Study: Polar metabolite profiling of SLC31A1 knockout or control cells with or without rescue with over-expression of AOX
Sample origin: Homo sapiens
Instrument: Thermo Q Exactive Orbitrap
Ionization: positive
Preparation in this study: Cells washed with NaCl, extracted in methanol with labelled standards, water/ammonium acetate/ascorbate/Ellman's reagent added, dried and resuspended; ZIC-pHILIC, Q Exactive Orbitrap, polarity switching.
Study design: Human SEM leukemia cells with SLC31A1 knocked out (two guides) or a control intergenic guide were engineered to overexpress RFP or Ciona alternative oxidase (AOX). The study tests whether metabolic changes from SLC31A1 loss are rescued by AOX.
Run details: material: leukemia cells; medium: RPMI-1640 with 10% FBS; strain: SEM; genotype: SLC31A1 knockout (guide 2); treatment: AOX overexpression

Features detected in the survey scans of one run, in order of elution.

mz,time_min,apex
123.079,11.52,1.2e5
359.059,11.52,1.1e5
618.194,11.52,8.0e4
117.114,11.52,7.5e4
207.109,11.52,5.2e4
388.047,11.52,5.1e4
132.102,11.52,3.3e4
250.118,11.52,3.3e4
127.050,11.52,3.0e4
203.150,11.54,2.6e5
190.119,11.54,2.4e5
590.088,11.54,8.8e4
184.101,11.54,7.9e4
410.072,11.54,5.7e4
427.085,11.54,4.8e4
404.117,11.54,4.7e4
540.101,11.54,4.2e4
376.086,11.57,1.5e5
617.943,11.57,1.4e5
220.093,11.57,1.1e5
490.140,11.57,9.5e4
449.089,11.57,9.4e4
467.114,11.57,4.8e4
557.124,11.57,4.7e4
603.140,11.57,4.0e4
616.158,11.57,3.5e4
198.149,11.57,3.4e4
495.095,11.59,7.6e4
333.056,11.59,4.9e4
485.090,11.59,3.7e4
619.162,11.62,4.0e5
409.096,11.62,2.3e5
454.096,11.62,2.0e5
613.154,11.62,2.0e5
830.672,11.62,6.8e4
343.065,11.62,6.5e4
830.504,11.62,5.3e4
572.143,11.62,3.3e4
641.145,11.62,2.9e4
263.087,11.65,2.7e5
